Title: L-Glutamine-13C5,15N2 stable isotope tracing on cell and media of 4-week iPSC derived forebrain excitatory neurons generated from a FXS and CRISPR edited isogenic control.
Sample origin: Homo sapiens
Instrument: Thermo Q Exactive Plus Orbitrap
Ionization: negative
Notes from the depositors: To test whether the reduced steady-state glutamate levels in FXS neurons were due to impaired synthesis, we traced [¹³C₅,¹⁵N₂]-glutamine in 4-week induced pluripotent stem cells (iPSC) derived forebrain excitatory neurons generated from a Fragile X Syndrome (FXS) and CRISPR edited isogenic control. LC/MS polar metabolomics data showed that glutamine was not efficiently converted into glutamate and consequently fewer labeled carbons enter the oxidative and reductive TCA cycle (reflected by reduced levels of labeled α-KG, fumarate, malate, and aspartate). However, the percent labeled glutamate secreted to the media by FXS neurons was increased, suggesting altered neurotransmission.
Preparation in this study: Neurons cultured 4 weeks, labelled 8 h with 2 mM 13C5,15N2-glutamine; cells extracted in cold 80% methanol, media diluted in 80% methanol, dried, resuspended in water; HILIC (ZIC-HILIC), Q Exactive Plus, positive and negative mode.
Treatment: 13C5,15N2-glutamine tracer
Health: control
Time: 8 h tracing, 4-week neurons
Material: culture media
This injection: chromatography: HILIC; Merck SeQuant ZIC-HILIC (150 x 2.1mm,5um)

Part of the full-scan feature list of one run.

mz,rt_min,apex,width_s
225.113,2.22,1.0e5,13
251.111,2.22,1.0e5,10
215.010,2.22,9.8e4,9
323.151,2.22,9.4e4,7
155.071,2.25,3.4e5,21
227.093,2.25,2.3e5,20
133.065,2.25,1.4e5,24
165.091,2.25,1.3e5,20
215.048,2.25,1.1e5,7
192.102,2.25,1.0e5,10
83.013,2.25,9.5e4,6
271.119,2.25,8.8e4,19
556.327,2.25,2.4e5,9
356.154,2.25,1.1e5,10
409.237,2.25,9.1e4,10
199.134,2.27,3.0e5,24
227.129,2.27,1.7e5,15
791.593,2.27,1.4e5,16
307.113,2.27,8.5e4,9
107.037,2.29,2.0e5,10
209.082,2.29,1.1e5,16
147.084,2.32,3.5e5,17
211.097,2.32,1.1e5,9
119.043,2.32,1.1e5,9
415.141,2.34,3.0e5,7
159.084,2.34,2.0e5,13
185.118,2.34,2.0e5,20
257.140,2.34,1.1e5,24
301.122,2.37,4.6e5,7
201.113,2.37,2.5e5,14
241.108,2.37,1.9e5,16
229.108,2.37,1.7e5,10
267.124,2.37,1.3e5,12
243.124,2.37,1.3e5,13
245.140,2.37,1.2e5,9
135.970,2.37,9.4e4,6
163.076,2.39,6.2e5,17
171.102,2.39,5.0e5,14
127.075,2.39,3.7e5,13
228.160,2.39,3.2e5,4
141.091,2.39,2.4e5,20
259.119,2.39,2.0e5,7
173.118,2.39,1.8e5,19
183.102,2.39,1.2e5,14
169.086,2.39,1.2e5,29
207.012,2.39,1.2e5,9
243.088,2.39,1.0e5,9
187.133,2.39,9.2e4,7
153.055,2.39,8.9e4,11
285.127,2.39,5.2e5,5
556.235,2.39,3.5e5,4
524.208,2.39,3.3e5,5
526.166,2.39,3.1e5,4
447.131,2.39,1.7e5,7
554.219,2.39,1.2e5,4
561.252,2.39,8.7e4,4
255.114,2.39,8.7e4,6
118.903,2.41,5.8e5,22
149.060,2.41,4.7e5,9
215.093,2.41,3.8e5,17
157.086,2.41,3.3e5,17
187.098,2.41,3.1e5,20
151.076,2.41,2.9e5,17
199.098,2.41,2.2e5,19
366.215,2.41,1.7e5,7
145.086,2.41,1.6e5,7
217.109,2.41,1.5e5,27
542.219,2.41,1.3e5,6
202.109,2.41,1.2e5,9
357.062,2.41,1.2e5,6
277.130,2.41,1.2e5,6
179.071,2.41,1.2e5,10
154.087,2.41,1.2e5,14
111.044,2.41,1.1e5,13
245.104,2.41,1.1e5,14
289.130,2.41,1.0e5,7
153.091,2.41,1.0e5,16
125.096,2.41,9.9e4,6
160.087,2.41,9.7e4,7
281.104,2.41,9.5e4,6
261.135,2.41,9.3e4,9
529.225,2.41,8.2e4,4
513.156,2.42,1.1e5,7
116.906,2.44,5.9e5,20
171.011,2.44,3.8e5,23
162.893,2.44,2.3e5,19
72.992,2.44,2.2e5,4
120.900,2.44,2.0e5,19
160.896,2.44,2.0e5,20
123.044,2.44,1.4e5,29
72.008,2.44,1.1e5,6
233.104,2.44,9.1e4,10
399.091,2.46,6.3e5,11
192.066,2.46,3.5e5,30
454.112,2.46,3.0e5,10
163.039,2.46,2.7e5,16
172.991,2.46,1.9e5,19
182.057,2.46,1.4e5,12
96.968,2.46,1.3e5,9
121.003,2.46,1.2e5,6
153.066,2.46,1.2e5,14
139.014,2.46,1.2e5,24
285.111,2.46,1.1e5,6
110.071,2.46,1.0e5,10
221.068,2.46,9.6e4,4
126.055,2.46,9.2e4,6
83.013,2.46,8.6e4,7
299.114,2.47,2.8e5,10
197.968,2.49,1.6e5,14
420.070,2.49,1.2e5,16
229.941,2.49,1.1e5,9
121.029,2.51,3.8e5,30
107.037,2.51,2.8e5,4
100.998,2.51,1.9e5,14
264.101,2.51,1.7e5,19
172.957,2.51,9.4e4,9
146.024,2.53,2.2e5,37
282.111,2.53,1.4e5,18
174.030,2.53,1.3e5,19
113.023,2.53,1.3e5,200
270.111,2.53,1.1e5,17
175.098,2.53,1.1e5,11
97.028,2.53,1.1e5,22
198.042,2.53,9.1e4,6
245.116,2.53,8.8e4,10
280.132,2.53,8.2e4,6
252.101,2.54,2.2e5,19
273.111,2.54,9.0e4,12
256.096,2.54,8.5e4,19
184.062,2.56,7.1e5,27
216.089,2.56,6.9e5,27
150.030,2.56,6.2e5,27
158.046,2.56,6.0e5,27
117.020,2.56,5.6e5,17
188.057,2.56,5.1e5,27
162.078,2.56,4.9e5,29
159.030,2.56,4.7e5,26
196.062,2.56,4.6e5,27
147.030,2.56,4.5e5,27
110.043,2.56,4.2e5,27
200.057,2.56,4.0e5,27
211.073,2.56,3.8e5,27
205.073,2.56,3.8e5,27
151.062,2.56,3.6e5,29
230.105,2.56,3.4e5,10
243.100,2.56,3.4e5,10
158.035,2.56,3.3e5,27
199.062,2.56,3.3e5,27
255.100,2.56,3.2e5,17
203.057,2.56,3.2e5,27
182.046,2.56,3.1e5,27
148.062,2.56,3.0e5,27
172.070,2.56,3.0e5,27
115.014,2.56,3.0e5,16
185.046,2.56,2.8e5,27
176.057,2.56,2.8e5,27
224.094,2.56,2.8e5,11
135.039,2.56,2.8e5,27
223.074,2.56,2.7e5,10
226.073,2.56,2.7e5,16
172.051,2.56,2.7e5,27
242.105,2.56,2.6e5,22
158.054,2.56,2.6e5,27
212.005,2.56,2.4e5,17
149.054,2.56,2.4e5,29
170.046,2.56,2.4e5,27
190.061,2.56,2.4e5,27
232.084,2.56,2.4e5,22
218.105,2.56,2.3e5,33
217.073,2.56,2.3e5,26
230.068,2.56,2.3e5,10
197.083,2.56,2.2e5,27
123.067,2.56,2.1e5,26
257.116,2.56,2.1e5,10
126.030,2.56,2.1e5,30
192.077,2.56,2.1e5,19
219.088,2.56,2.1e5,27
144.019,2.56,2.0e5,14
141.030,2.56,2.0e5,16
206.068,2.56,2.0e5,7
207.088,2.56,2.0e5,27
174.041,2.56,1.9e5,10
84.019,2.56,1.8e5,13
215.068,2.56,1.8e5,26
164.065,2.56,1.8e5,14
188.082,2.56,1.8e5,19
106.036,2.56,1.8e5,16
220.084,2.56,1.7e5,17
195.067,2.56,1.6e5,29
164.057,2.56,1.5e5,13
189.089,2.56,1.5e5,20
226.110,2.56,1.5e5,17
246.100,2.56,1.5e5,10
231.100,2.56,1.5e5,10
160.070,2.56,1.5e5,27
234.100,2.56,1.5e5,13
227.069,2.56,1.5e5,23
170.072,2.56,1.5e5,19
208.062,2.56,1.4e5,9
151.070,2.56,1.4e5,17
